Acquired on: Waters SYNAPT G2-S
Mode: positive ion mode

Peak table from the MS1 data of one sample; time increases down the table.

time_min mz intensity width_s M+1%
0.39 284.903 9.3e1 14 -
0.66 241.130 2.7e3 20 -
0.72 129.066 2.4e3 24 -
0.72 335.095 2.4e3 12 -
0.72 109.077 2.2e3 37 -
0.72 157.061 1.0e3 16 -
0.72 174.999 4.8e2 33 -
0.78 271.092 3.3e3 17 -
0.78 110.072 3.1e3 20 -
0.78 154.049 3.0e3 12 -
0.78 195.075 2.5e3 16 -
0.78 155.082 2.4e3 16 -
0.78 211.106 2.3e3 20 -
0.78 168.113 2.1e3 20 -
0.78 114.092 2.1e3 20 -
0.78 123.055 1.9e3 24 -
0.78 197.053 1.7e3 16 -
0.78 176.067 1.4e3 20 -
0.78 285.069 1.4e3 24 -
0.78 332.094 1.3e3 29 -
0.86 149.046 2.9e3 21 -
0.92 245.150 3.2e3 21 -
0.92 469.103 3.0e3 17 -
0.92 204.085 2.6e3 17 -
0.92 222.097 1.7e3 16 -
0.92 198.037 1.3e3 17 -
1.00 196.083 3.2e3 21 -
1.00 182.067 3.1e3 16 -
1.00 364.063 2.4e3 21 -
1.00 227.102 2.0e3 28 -
1.00 311.073 1.8e3 21 -
1.00 255.095 1.6e3 29 -
1.00 334.095 1.5e3 16 -
1.00 197.005 1.5e3 16 -
1.00 165.066 1.3e3 20 -
1.00 328.090 1.3e3 25 -
1.00 159.076 1.1e3 25 -
1.06 297.107 2.5e3 23 -
1.06 238.093 2.3e3 23 -
1.06 180.052 2.1e3 21 -
1.06 157.013 1.7e3 25 -
1.06 164.057 1.6e3 12 -
1.06 256.119 1.2e3 23 -
1.06 220.063 1.2e3 23 -
1.06 378.138 1.0e3 15 -
1.06 284.075 9.9e2 16 -
1.06 206.044 9.4e2 23 -
1.06 174.015 7.9e2 28 -
1.06 188.056 4.9e2 23 -
1.14 143.034 3.1e3 15 -
1.14 213.123 2.6e3 33 -
1.14 303.069 2.5e3 15 -
1.14 224.067 2.1e3 15 -
1.14 276.071 1.8e3 28 -
1.14 213.038 1.7e3 15 -
1.14 418.130 1.5e3 20 -
1.14 220.119 1.5e3 28 -
1.14 275.124 1.3e3 25 -
1.14 170.042 1.1e3 15 -
1.14 188.092 7.4e2 32 -
1.20 195.110 3.0e3 16 -
1.20 171.088 2.8e3 33 -
1.20 256.092 2.7e3 12 28
1.20 168.029 2.5e3 16 -
1.20 281.074 2.1e3 37 -
1.20 236.017 2.0e3 16 -
1.20 154.061 1.9e3 20 -
1.20 198.074 1.8e3 25 -
1.20 227.139 1.8e3 16 -
1.20 172.097 1.7e3 20 -
1.20 229.097 1.7e3 20 -
1.20 354.129 1.6e3 23 -
1.20 308.085 1.5e3 20 -
1.20 222.074 1.4e3 16 -
1.20 209.092 9.2e2 15 -
1.20 176.043 8.9e2 20 -
1.20 324.058 7.7e2 15 -
1.20 319.092 7.7e2 23 -
1.20 270.094 7.0e2 40 -
1.25 139.051 3.1e3 15 -
1.25 121.065 3.1e3 15 -
1.25 244.154 2.3e3 12 -
1.25 349.139 2.2e3 15 -
1.25 405.105 2.1e3 15 -
1.25 268.104 2.1e3 23 -
1.25 230.081 1.9e3 23 -
1.25 229.032 1.9e3 44 -
1.25 267.133 1.7e3 33 -
1.25 136.931 1.0e3 36 -
1.25 232.085 9.3e2 25 -
1.25 376.111 8.0e2 20 -
1.25 332.078 7.9e2 16 -
1.25 201.037 7.8e2 28 -
1.25 242.063 7.6e2 16 -
1.25 144.992 4.6e2 20 -
1.33 169.134 2.8e3 20 -
1.33 314.084 2.4e3 16 -
1.33 325.053 2.4e3 16 -
1.33 199.021 2.3e3 28 -
1.33 184.097 2.3e3 20 -
